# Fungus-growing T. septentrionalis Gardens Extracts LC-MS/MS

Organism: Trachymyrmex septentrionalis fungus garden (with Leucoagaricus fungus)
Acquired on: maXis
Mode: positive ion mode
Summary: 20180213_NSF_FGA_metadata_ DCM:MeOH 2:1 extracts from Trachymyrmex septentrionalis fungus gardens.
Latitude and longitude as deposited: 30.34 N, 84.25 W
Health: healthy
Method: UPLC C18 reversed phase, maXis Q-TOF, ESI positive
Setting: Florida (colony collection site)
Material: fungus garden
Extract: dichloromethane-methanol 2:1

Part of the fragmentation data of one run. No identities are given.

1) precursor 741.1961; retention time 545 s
149.0453 = 22
167.0525 = 41
221.0797 = 32
225.0404 = 34
239.0917 = 33
262.2520 = 34
266.9979 = 22
276.2667 = 43
281.0501 = 100
282.0500 = 26
283.0497 = 26
299.0613 = 70
300.0583 = 33
341.0162 = 65
355.0696 = 22
359.0328 = 47
415.0380 = 29
429.0856 = 22

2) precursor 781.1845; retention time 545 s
184.0717 = 20
225.0581 = 7
267.0038 = 9
282.0445 = 7
285.0098 = 9
287.0042 = 8
299.0674 = 6
300.0587 = 7
305.1505 = 22
343.0212 = 13
355.0695 = 22
356.0720 = 16
357.0621 = 13
361.0239 = 7
372.0959 = 6
374.0980 = 6
447.1084 = 9
781.1886 = 100

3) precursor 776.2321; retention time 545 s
184.0716 = 12
223.0656 = 32
266.9989 = 13
278.1393 = 12
281.0522 = 35
285.0112 = 27
298.0852 = 13
299.0587 = 54
300.0634 = 16
341.0191 = 23
355.0713 = 100
356.0710 = 27
357.0706 = 13
359.0304 = 18
360.0325 = 9
371.0999 = 27
372.1028 = 12
429.0934 = 20

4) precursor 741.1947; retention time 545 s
149.0473 = 36
167.0554 = 27
225.0458 = 23
239.0920 = 31
262.2520 = 58
281.0518 = 69
283.0401 = 24
285.0126 = 17
299.0617 = 100
300.0660 = 26
301.0610 = 19
341.0199 = 58
344.9695 = 18
355.0676 = 25
359.0321 = 33
360.0331 = 22
415.0526 = 25
603.5452 = 22

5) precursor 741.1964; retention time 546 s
147.0624 = 41
149.0433 = 30
221.0841 = 27
223.0780 = 37
225.0437 = 50
239.0956 = 33
276.2788 = 27
281.0497 = 80
282.0505 = 30
283.0497 = 25
285.0100 = 23
299.0615 = 100
300.0575 = 43
342.0258 = 30
344.9787 = 27
355.0688 = 29
359.0295 = 50
417.0411 = 23

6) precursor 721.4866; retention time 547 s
177.1566 = 15
183.0371 = 18
221.0695 = 26
222.0811 = 20
223.0848 = 14
249.0736 = 17
267.0797 = 30
324.1541 = 16
341.1596 = 19
376.3473 = 14
453.2095 = 16
547.3182 = 27
549.3265 = 15
576.5330 = 16
608.3521 = 17
661.4675 = 22
719.4643 = 67
721.4896 = 100

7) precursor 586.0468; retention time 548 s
171.0890 = 14
177.1006 = 12
249.0165 = 13
261.9485 = 15
280.0395 = 12
307.1731 = 17
315.0733 = 18
351.1284 = 16
373.9311 = 12
373.9745 = 17
389.2520 = 13
413.9841 = 12
434.0014 = 18
456.0272 = 12
475.1706 = 20
475.9938 = 16
558.0214 = 100
558.9619 = 12

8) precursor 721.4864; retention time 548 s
179.0715 = 15
181.0782 = 9
196.1253 = 9
203.0604 = 14
220.0693 = 10
221.0757 = 18
249.0740 = 10
265.0620 = 16
279.2642 = 10
285.0874 = 12
308.1437 = 17
311.1860 = 9
311.2734 = 10
368.1589 = 9
409.2732 = 10
449.2401 = 12
719.4692 = 28
721.4809 = 100

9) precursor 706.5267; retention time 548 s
232.1030 = 12
244.1325 = 15
264.1195 = 14
265.1719 = 12
308.1720 = 14
326.1646 = 14
328.9714 = 12
352.1485 = 15
418.2559 = 21
428.2498 = 14
438.2896 = 17
496.2499 = 12
594.4077 = 70
595.3824 = 14
703.5063 = 14
704.4031 = 14
704.4703 = 13
706.5255 = 100

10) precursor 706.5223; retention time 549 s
260.1272 = 9
262.1369 = 8
278.1467 = 8
280.1544 = 7
306.1298 = 8
308.1303 = 7
334.1317 = 14
370.1465 = 14
390.2263 = 6
436.2649 = 15
464.2632 = 7
482.2680 = 34
483.2841 = 9
548.3727 = 7
594.4031 = 71
595.4086 = 14
595.4625 = 7
706.5205 = 100

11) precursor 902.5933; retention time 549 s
179.1107 = 10
218.1044 = 9
291.1265 = 10
297.1780 = 7
360.1771 = 8
370.1564 = 9
537.2471 = 8
562.1747 = 8
565.2521 = 22
581.2701 = 11
624.2709 = 8
625.2797 = 47
626.2707 = 31
842.5883 = 15
843.5718 = 18
885.5419 = 16
900.5875 = 17
902.5996 = 100

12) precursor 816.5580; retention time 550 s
149.0446 = 6
207.0641 = 6
259.0962 = 5
281.0986 = 9
283.1197 = 10
285.1501 = 7
295.1110 = 6
303.2070 = 6
339.1394 = 5
362.1566 = 13
363.1587 = 7
700.4754 = 9
756.5391 = 10
757.5472 = 6
760.5156 = 6
814.5335 = 27
815.0413 = 29
816.5532 = 100

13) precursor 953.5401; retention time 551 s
107.0511 = 10
149.0614 = 10
163.1133 = 14
205.1220 = 12
415.1749 = 32
416.1753 = 11
563.2269 = 100
564.2300 = 28
619.2907 = 69
620.2932 = 25
621.3117 = 8
675.3000 = 9
675.3518 = 74
676.3589 = 31
677.3572 = 10
712.2855 = 8
731.4104 = 43
732.4164 = 27

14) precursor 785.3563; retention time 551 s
107.0460 = 17
144.9966 = 7
149.0538 = 10
163.1135 = 12
184.0739 = 100
185.0822 = 9
205.1188 = 16
219.1760 = 35
225.1020 = 7
267.0984 = 8
415.1788 = 10
563.2217 = 43
564.2224 = 12
564.2441 = 17
564.3391 = 8
620.2855 = 11
635.4623 = 11
727.5245 = 11

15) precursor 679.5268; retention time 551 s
177.0866 = 16
245.1335 = 12
279.1320 = 39
335.1964 = 39
353.2071 = 20
371.2087 = 12
391.2588 = 100
392.2622 = 33
393.2736 = 16
409.2643 = 31
437.3404 = 15
438.3431 = 11
465.3309 = 85
466.3300 = 20
483.3425 = 18
521.3918 = 27
595.4847 = 15
679.5313 = 24

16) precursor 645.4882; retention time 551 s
177.0877 = 100
178.0863 = 6
193.1192 = 36
265.1796 = 19
309.2040 = 21
337.2341 = 24
469.3466 = 7
470.3566 = 5

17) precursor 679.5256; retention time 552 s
193.1147 = 16
251.1449 = 15
279.1358 = 53
307.2030 = 17
335.1935 = 67
336.2020 = 15
353.2048 = 56
391.2570 = 100
392.2589 = 24
409.2758 = 23
465.3325 = 40
466.3332 = 17
483.3551 = 12
521.3954 = 17
567.3942 = 15
595.4724 = 33
677.4156 = 17
679.5286 = 27

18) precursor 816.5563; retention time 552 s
206.1283 = 5
219.1040 = 4
231.1544 = 5
283.1082 = 6
293.1747 = 10
294.1789 = 6
303.1409 = 5
346.1694 = 4
360.1465 = 5
362.1553 = 10
363.1636 = 4
464.2989 = 4
644.4009 = 5
754.5056 = 4
756.5280 = 12
814.5310 = 22
815.0348 = 16
816.5572 = 100

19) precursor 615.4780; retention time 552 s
169.0513 = 6
177.0878 = 100
178.0891 = 11
179.1031 = 4
193.1197 = 32
223.0589 = 6
241.0717 = 6
309.2046 = 12
337.2361 = 15
338.2372 = 5
469.3476 = 13
497.3830 = 4

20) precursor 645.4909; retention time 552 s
177.0874 = 100
178.0890 = 10
179.0994 = 16
190.1212 = 11
193.1179 = 41
217.0535 = 7
227.1325 = 7
265.1751 = 18
286.1422 = 26
304.1563 = 9
309.2027 = 26
322.1668 = 9
337.2377 = 41
378.2271 = 33
379.2299 = 9
406.2404 = 8
469.3496 = 7
643.5089 = 19

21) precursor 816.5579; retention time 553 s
182.0699 = 6
197.0889 = 7
216.1407 = 9
250.9622 = 6
283.1148 = 8
316.1532 = 9
362.1614 = 16
397.2304 = 6
491.0294 = 6
644.4023 = 9
645.4203 = 9
705.4295 = 7
756.5332 = 19
757.5831 = 8
759.5478 = 8
814.5355 = 34
815.0430 = 24
816.5616 = 100

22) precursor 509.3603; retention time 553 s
155.9758 = 4
232.0918 = 4
253.1603 = 5
263.1868 = 6
273.7988 = 5
285.1116 = 9
286.1140 = 4
309.1644 = 4
323.2061 = 4
325.2165 = 3
360.0302 = 4
381.8039 = 7
389.8018 = 5
397.1022 = 6
397.2369 = 50
398.2443 = 12
469.3572 = 5
509.3598 = 100

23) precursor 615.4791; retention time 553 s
151.0758 = 14
167.0688 = 8
169.0470 = 25
169.0833 = 6
177.0878 = 100
178.0863 = 8
179.0720 = 10
179.1044 = 5
193.1197 = 67
194.1194 = 8
195.0657 = 27
196.0680 = 5
197.0788 = 8
223.0605 = 30
241.0720 = 34
309.1988 = 17
337.2361 = 25
469.3503 = 8

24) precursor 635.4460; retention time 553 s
169.0443 = 3
187.1067 = 3
289.1907 = 2
328.2072 = 3
347.1838 = 2
378.0365 = 2
411.2014 = 2
449.2784 = 2
465.2394 = 3
521.3089 = 8
522.3140 = 4
523.3231 = 21
524.3264 = 3
579.3870 = 3
579.6389 = 3
632.3901 = 3
633.4286 = 28
635.4449 = 100

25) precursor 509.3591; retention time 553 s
155.0729 = 8
191.1361 = 7
221.0452 = 9
256.2463 = 9
283.8149 = 14
295.1340 = 8
295.2735 = 6
315.1446 = 7
316.7914 = 10
317.1915 = 6
342.1331 = 8
346.7903 = 8
397.2342 = 23
398.2445 = 13
421.9191 = 7
470.3550 = 9
506.3990 = 9
509.3575 = 100

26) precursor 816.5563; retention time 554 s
95.0954 = 7
190.1237 = 9
273.1967 = 6
280.1581 = 5
281.0957 = 7
293.1663 = 5
296.8270 = 6
311.2576 = 5
344.1529 = 5
380.1842 = 6
391.3423 = 5
644.4137 = 9
662.5375 = 6
706.5142 = 7
756.5461 = 7
757.5322 = 9
814.5443 = 23
816.5594 = 100

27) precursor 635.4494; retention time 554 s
265.1027 = 3
293.1594 = 3
323.0605 = 3
341.3132 = 3
376.2532 = 3
409.1907 = 6
411.1921 = 5
429.3300 = 3
473.4812 = 3
521.2329 = 3
521.3079 = 23
522.3026 = 8
523.3223 = 20
578.3755 = 3
579.3688 = 5
633.4306 = 62
635.4498 = 100

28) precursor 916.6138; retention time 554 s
156.0854 = 7
173.1347 = 6
174.1374 = 6
184.1048 = 10
304.1526 = 6
332.1913 = 8
360.1864 = 7
376.1725 = 6
378.1841 = 12
414.2562 = 6
416.1906 = 8
573.3805 = 8
854.5681 = 8
856.6005 = 13
857.5958 = 11
867.5154 = 6
914.5938 = 15
916.6059 = 100

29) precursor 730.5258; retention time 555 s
184.0708 = 20
223.0951 = 5
228.0874 = 10
228.1915 = 8
237.0688 = 9
239.0926 = 5
249.1640 = 6
306.2821 = 6
356.2628 = 5
453.3264 = 7
513.3567 = 6
554.4019 = 5
589.4904 = 5
589.5452 = 24
616.3864 = 6
618.4152 = 11
728.5018 = 21
730.5186 = 100

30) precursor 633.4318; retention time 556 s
169.0434 = 9
191.1772 = 5
197.0808 = 6
241.0694 = 7
409.1531 = 6
411.1788 = 7
418.8293 = 5
464.9351 = 5
465.2459 = 7
466.2166 = 5
521.3082 = 45
522.2724 = 11
522.3264 = 16
523.2807 = 8
523.3412 = 14
559.3732 = 4
599.3603 = 5
633.4406 = 100

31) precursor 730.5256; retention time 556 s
169.0350 = 6
184.0786 = 12
211.0616 = 13
211.1514 = 8
239.0924 = 7
240.0875 = 7
293.1679 = 14
337.2776 = 8
506.2626 = 7
555.4181 = 8
563.3151 = 6
589.5549 = 14
616.3776 = 8
618.4069 = 17
619.4067 = 13
667.5366 = 7
728.5224 = 16
730.5289 = 100

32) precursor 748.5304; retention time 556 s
172.0702 = 9
182.0699 = 11
228.0956 = 15
292.0612 = 10
331.1546 = 8
344.2217 = 9
442.2938 = 9
603.5952 = 12
604.5544 = 10
605.5217 = 11
605.5513 = 12
606.5431 = 12
606.5773 = 12
636.4072 = 13
666.5311 = 13
688.5102 = 30
689.5208 = 13
748.5264 = 100

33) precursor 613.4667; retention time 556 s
149.0593 = 21
151.0714 = 14
167.0711 = 20
169.0508 = 15
177.0892 = 29
179.0365 = 48
180.0380 = 23
193.0476 = 19
195.0603 = 36
197.0798 = 15
213.0584 = 14
221.0104 = 14
221.0453 = 100
223.0561 = 39
239.0558 = 28
241.0774 = 15
295.1169 = 26
337.2412 = 15

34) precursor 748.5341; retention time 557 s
171.0620 = 5
177.1680 = 6
184.0721 = 10
211.0570 = 8
228.0844 = 21
246.0975 = 8
257.1957 = 5
265.2505 = 8
334.1671 = 13
340.2193 = 10
359.2214 = 5
576.3802 = 14
605.5411 = 6
606.5554 = 7
688.5112 = 62
689.5056 = 27
744.5232 = 7
748.5275 = 100

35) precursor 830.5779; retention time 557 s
109.0758 = 6
127.0403 = 6
257.0999 = 6
288.1587 = 7
306.1687 = 6
332.1486 = 7
334.1657 = 33
335.1603 = 6
339.0848 = 6
357.1115 = 6
494.3885 = 6
518.1769 = 6
749.5229 = 6
770.5352 = 9
770.5683 = 8
771.5685 = 10
828.5784 = 16
830.5726 = 100

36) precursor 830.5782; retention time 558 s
268.1663 = 4
288.1646 = 5
293.1647 = 5
306.1539 = 7
333.1636 = 4
334.1654 = 10
335.1592 = 4
339.0959 = 5
378.1898 = 4
477.3120 = 5
596.4216 = 4
658.4841 = 4
718.4460 = 8
719.4617 = 5
770.5511 = 15
771.5526 = 5
828.5483 = 10
830.5717 = 100

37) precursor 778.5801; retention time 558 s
123.1198 = 2
130.9684 = 2
149.0386 = 2
151.1446 = 1
184.0730 = 2
215.0971 = 2
229.1434 = 2
231.1488 = 1
263.1667 = 1
300.0320 = 1
306.1343 = 2
341.0208 = 1
343.0007 = 2
382.1084 = 2
435.2764 = 2
449.2878 = 1
575.0458 = 1
778.5800 = 100

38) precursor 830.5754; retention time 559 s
167.0637 = 5
217.1003 = 6
293.2080 = 5
304.1713 = 5
306.1719 = 7
316.1486 = 5
334.1655 = 14
335.1686 = 10
339.1308 = 9
378.1921 = 13
400.2415 = 6
499.3025 = 5
768.5315 = 5
770.5651 = 14
771.5460 = 5
828.1687 = 6
828.5660 = 27
830.5776 = 100

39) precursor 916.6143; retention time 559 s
135.1187 = 5
150.1296 = 5
317.1074 = 5
340.1550 = 5
378.1945 = 13
416.2450 = 5
487.1410 = 5
487.3447 = 6
607.2697 = 7
744.4451 = 5
749.2619 = 5
778.5790 = 8
855.6108 = 8
856.5889 = 9
912.6230 = 6
913.5336 = 5
914.6014 = 5
916.6145 = 100

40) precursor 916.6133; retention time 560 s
207.0893 = 8
296.1649 = 9
316.1912 = 10
333.1655 = 8
342.1748 = 13
360.1753 = 9
360.3503 = 9
377.3010 = 8
443.2181 = 7
507.4298 = 9
623.2264 = 8
631.5112 = 8
677.4184 = 7
742.4365 = 7
855.6065 = 8
856.6028 = 16
913.6353 = 8
916.6149 = 100

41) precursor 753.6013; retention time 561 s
123.1118 = 12
147.1118 = 13
180.1761 = 18
183.2084 = 13
209.0763 = 12
220.1295 = 17
241.1528 = 15
268.1884 = 16
275.1153 = 17
276.2627 = 100
294.1325 = 44
295.1108 = 24
338.1187 = 17
482.3010 = 14
558.5170 = 45
559.5141 = 15
576.4854 = 14
710.5042 = 16

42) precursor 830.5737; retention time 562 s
270.1498 = 6
288.1637 = 5
290.1681 = 4
306.1685 = 5
307.1761 = 3
314.1386 = 4
334.1704 = 6
352.1769 = 4
656.4030 = 3
658.4309 = 4
710.5353 = 3
718.4628 = 4
770.5565 = 15
770.6101 = 3
771.5535 = 7
772.5486 = 5
828.5482 = 4
830.5801 = 100

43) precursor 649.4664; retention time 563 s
185.0784 = 6
211.0548 = 6
213.0748 = 17
286.1410 = 5
294.1354 = 13
304.1468 = 6
365.1978 = 5
425.2130 = 8
477.3115 = 4
535.3196 = 17
536.3149 = 4
537.3389 = 37
538.3468 = 8
589.4476 = 15
590.4556 = 4
647.3546 = 4
647.4443 = 20
649.4653 = 100

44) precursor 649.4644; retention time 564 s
167.0741 = 5
177.0532 = 5
195.0650 = 9
211.0575 = 3
213.0754 = 38
214.0773 = 7
294.1284 = 11
423.1970 = 6
424.1941 = 4
425.2153 = 6
477.3137 = 10
535.3278 = 13
537.3416 = 16
538.3373 = 5
589.4493 = 14
590.4510 = 5
647.4471 = 39
649.4673 = 100

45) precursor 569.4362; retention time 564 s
111.0859 = 15
139.0744 = 16
149.0664 = 23
167.0743 = 15
195.0672 = 42
213.0740 = 34
219.1802 = 16
219.2032 = 17
252.1381 = 26
266.9843 = 15
268.9821 = 18
307.2041 = 58
363.2347 = 14
363.2664 = 100
363.3673 = 14
514.3262 = 14
531.1565 = 15
569.4345 = 83

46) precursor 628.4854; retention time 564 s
121.0656 = 4
122.0686 = 5
139.0748 = 9
149.0586 = 6
167.0695 = 12
177.0567 = 9
185.0800 = 5
193.0520 = 18
195.0648 = 31
211.0743 = 5
212.0598 = 6
213.0758 = 100
214.0785 = 19
215.0855 = 5
231.0874 = 5

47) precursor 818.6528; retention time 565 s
115.0760 = 14
277.1501 = 12
278.1280 = 28
305.1709 = 12
306.1362 = 13
316.1564 = 11
323.1641 = 13
438.2853 = 13
536.3496 = 15
594.4083 = 36
596.4178 = 12
649.4702 = 51
650.4721 = 23
662.5339 = 16
706.5366 = 22
707.5186 = 26
709.5386 = 16
818.6486 = 100

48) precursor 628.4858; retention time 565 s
121.0621 = 17
137.0598 = 10
149.0578 = 27
165.0493 = 9
167.0712 = 30
175.0390 = 6
177.0548 = 26
185.0789 = 9
193.0528 = 28
194.0548 = 10
195.0637 = 68
196.0707 = 15
197.0699 = 7
211.0581 = 14
213.0752 = 100
214.0782 = 8
229.0681 = 7
625.0463 = 11

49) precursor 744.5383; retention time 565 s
216.1319 = 4
244.1288 = 4
262.1429 = 6
290.1359 = 4
305.1711 = 9
306.1254 = 3
307.1358 = 4
308.1480 = 19
572.3994 = 5
573.3962 = 5
603.5428 = 5
632.4143 = 9
633.4157 = 5
684.5198 = 20
685.5164 = 13
686.5211 = 4
742.5291 = 15
744.5361 = 100

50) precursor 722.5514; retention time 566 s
123.0348 = 7
125.0577 = 8
151.0399 = 10
216.1416 = 24
234.1584 = 8
242.1142 = 8
244.1376 = 23
250.1455 = 12
262.1467 = 22
272.1197 = 10
280.1544 = 12
288.1298 = 9
290.1416 = 20
306.1373 = 9
308.1487 = 100
309.1511 = 18
310.1574 = 8
350.1899 = 8

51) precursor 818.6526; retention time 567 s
183.1091 = 10
219.1382 = 9
242.1150 = 8
306.1343 = 9
389.2216 = 9
391.2809 = 9
411.6544 = 9
418.2562 = 13
425.2123 = 10
550.4056 = 14
594.4073 = 15
647.4483 = 10
648.4550 = 10
649.4644 = 17
650.4831 = 12
706.5306 = 15
708.5380 = 16
818.6512 = 100

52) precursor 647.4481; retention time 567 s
165.0578 = 7
193.0516 = 12
211.0601 = 52
213.0793 = 7
303.1551 = 7
363.1808 = 22
423.2010 = 19
424.1998 = 8
474.2952 = 21
475.3000 = 26
476.3076 = 8
535.3262 = 36
536.3243 = 23
537.3371 = 8
587.4400 = 11
588.4000 = 8
588.4324 = 13
647.4504 = 100

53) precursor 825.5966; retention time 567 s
109.0696 = 17
114.0348 = 19
167.1032 = 14
249.1375 = 15
274.1309 = 15
307.1803 = 14
317.2068 = 16
332.1571 = 14
333.1520 = 15
334.1592 = 27
361.2053 = 15
389.2061 = 29
407.2155 = 24
407.2424 = 22
477.3198 = 53
487.3516 = 16
768.5222 = 18
825.5938 = 100

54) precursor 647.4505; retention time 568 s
165.0537 = 20
211.0561 = 38
212.0599 = 8
213.0726 = 29
222.1593 = 10
223.1617 = 9
304.1504 = 11
350.1611 = 11
363.1949 = 10
364.1698 = 10
423.2025 = 20
424.1971 = 13
475.3038 = 23
535.3224 = 55
536.3304 = 9
587.4327 = 34
589.4440 = 10
647.4497 = 100

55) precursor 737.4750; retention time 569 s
185.1261 = 1
234.1501 = 1
244.1362 = 1
248.1283 = 1
252.1337 = 1
262.1408 = 1
279.1355 = 1
290.1423 = 2
306.1361 = 1
308.1462 = 6
309.1550 = 2
357.1812 = 1
515.3027 = 1
575.4257 = 5
576.4377 = 2
599.5055 = 1
735.4898 = 1
737.4763 = 100

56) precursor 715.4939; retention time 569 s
109.0996 = 6
163.1644 = 8
169.1230 = 7
173.1325 = 100
174.1408 = 13
185.1324 = 26
193.1548 = 6
198.1872 = 6
255.2154 = 24
256.2111 = 9
265.1930 = 15
273.1936 = 11
317.1846 = 7
327.2329 = 47
328.2342 = 13
345.2834 = 6
446.3246 = 7
577.5208 = 7

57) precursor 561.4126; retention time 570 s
109.0965 = 19
159.1180 = 14
177.0867 = 12
195.0687 = 12
217.1099 = 12
227.1231 = 16
245.1400 = 17
331.8453 = 9
337.1630 = 10
353.2402 = 10
449.2803 = 22
449.4485 = 12
450.3571 = 14
451.3174 = 12
559.4418 = 9
559.4839 = 25
559.6650 = 16
561.4128 = 100

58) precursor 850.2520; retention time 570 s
167.0514 = 9
217.1093 = 16
223.0630 = 24
281.0494 = 11
285.0093 = 23
297.0840 = 11
299.0708 = 28
301.0593 = 16
341.0157 = 16
355.0697 = 100
356.0723 = 32
357.0700 = 18
359.0349 = 18
371.1021 = 21
372.1043 = 13
373.0795 = 10
429.0847 = 20
430.1004 = 10

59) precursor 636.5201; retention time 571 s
150.0875 = 5
163.1124 = 9
165.1255 = 5
190.0877 = 6
190.1211 = 13
192.1376 = 12
193.1379 = 7
216.1039 = 6
218.1118 = 7
220.0955 = 16
225.0764 = 4
234.1111 = 7
236.1251 = 9
238.1402 = 5
262.1071 = 39
264.1215 = 100
265.1288 = 11
280.1182 = 9

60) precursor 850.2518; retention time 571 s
217.1044 = 72
223.0696 = 14
266.9975 = 26
281.0542 = 42
285.0096 = 21
299.0603 = 39
341.0188 = 22
343.0146 = 13
355.0673 = 100
356.0681 = 47
357.0660 = 45
359.0253 = 35
360.0199 = 13
371.1003 = 33
372.1031 = 27
373.1019 = 15
429.0876 = 31
446.1189 = 25

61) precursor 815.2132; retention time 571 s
125.0055 = 16
147.0619 = 28
149.0425 = 25
167.0530 = 15
221.0749 = 32
225.0429 = 28
239.0959 = 34
266.9951 = 28
268.9941 = 29
281.0479 = 32
282.0475 = 39
285.0072 = 21
286.0057 = 19
299.0603 = 56
355.0704 = 100
356.0700 = 27
357.0650 = 19
647.4375 = 21

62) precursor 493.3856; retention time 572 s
223.1267 = 6
269.0949 = 4
269.1341 = 21
270.1372 = 4
381.2605 = 80
381.8229 = 4
382.2620 = 15
383.2684 = 5
493.3821 = 100

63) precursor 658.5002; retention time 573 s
157.1803 = 1
227.0895 = 2
320.1046 = 2
416.2557 = 1
432.2289 = 2
434.2491 = 12
435.2579 = 1
544.3588 = 3
545.3592 = 3
546.3777 = 24
547.3790 = 10
548.3901 = 2
656.4259 = 1
656.4923 = 12
658.5023 = 100

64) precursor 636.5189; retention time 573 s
150.0885 = 14
163.1115 = 13
190.1209 = 25
191.1039 = 5
191.1226 = 4
192.1355 = 29
216.1019 = 4
218.1166 = 12
220.0927 = 11
236.1272 = 17
246.1117 = 5
262.1076 = 12
264.1219 = 100
265.1249 = 10
282.1318 = 5

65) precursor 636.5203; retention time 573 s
121.0615 = 5
163.1113 = 15
190.1248 = 15
192.1373 = 21
193.1437 = 8
218.1183 = 17
219.1219 = 4
236.1282 = 16
237.1071 = 5
262.1069 = 5
264.1225 = 100
265.1230 = 17

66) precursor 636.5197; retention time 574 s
107.0485 = 6
150.0889 = 16
163.1118 = 13
190.1224 = 29
191.1188 = 4
192.1378 = 41
193.1402 = 4
209.1158 = 6
218.1173 = 17
220.0962 = 6
236.1268 = 20
246.1111 = 4
264.1223 = 100
265.1257 = 16
282.1252 = 6

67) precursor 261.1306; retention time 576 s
123.9558 = 8
145.0988 = 7
149.1031 = 12
151.1308 = 13
184.0946 = 11
204.0774 = 9
213.8840 = 7
220.1675 = 4
246.1023 = 9
261.1336 = 100

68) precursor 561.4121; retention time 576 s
103.0279 = 15
119.0855 = 12
190.9017 = 9
225.0358 = 9
299.3072 = 13
302.0685 = 10
337.1643 = 79
338.1596 = 17
350.1779 = 13
393.2340 = 7
449.2836 = 69
449.3592 = 7
450.2961 = 12
451.2821 = 16
451.3134 = 7
515.3146 = 15
559.3742 = 7
561.4112 = 100

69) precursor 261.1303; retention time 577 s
134.0633 = 2
175.1183 = 6
183.1141 = 7
190.8740 = 10
192.8704 = 6
201.8817 = 8
259.1089 = 5
261.1300 = 100

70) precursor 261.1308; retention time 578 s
131.0736 = 11
163.1045 = 10
206.8608 = 6
233.1536 = 6
240.8760 = 7
259.1086 = 5
261.1313 = 100

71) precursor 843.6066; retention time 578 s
217.1061 = 5
259.0993 = 5
285.1516 = 6
306.1312 = 8
311.1076 = 11
335.2307 = 5
346.1758 = 6
367.1654 = 4
417.2625 = 6
591.4677 = 4
650.9595 = 6
662.5958 = 5
727.4940 = 4
761.5991 = 7
762.6059 = 11
783.5905 = 24
784.5942 = 9
843.6050 = 100

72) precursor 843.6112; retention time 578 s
160.0215 = 5
165.0901 = 5
195.0658 = 4
247.0955 = 5
323.1611 = 9
325.0991 = 5
346.1570 = 5
511.1646 = 5
549.2554 = 4
732.4716 = 5
758.5011 = 5
761.5828 = 5
761.6171 = 5
783.5743 = 12
784.6068 = 5
785.5737 = 5
841.6562 = 5
843.6031 = 100

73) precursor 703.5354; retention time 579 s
120.0802 = 6
135.0701 = 5
177.0889 = 100
178.0895 = 9
193.1185 = 24
194.1130 = 5
199.1147 = 5
217.8899 = 6
265.1751 = 70
285.0135 = 6
337.2345 = 41
338.2359 = 15
425.3202 = 6
492.3264 = 6
497.3886 = 5
548.4053 = 6
550.4141 = 7
594.3931 = 13

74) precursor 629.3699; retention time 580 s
213.0734 = 16
219.0718 = 11
225.0470 = 18
265.1734 = 13
289.0771 = 14
295.2214 = 10
311.0647 = 13
345.2162 = 18
361.1889 = 12
367.3224 = 11
375.2896 = 13
396.9745 = 15
443.2521 = 13
456.3422 = 14
477.9381 = 12
519.3253 = 17
627.3010 = 13
629.3729 = 100
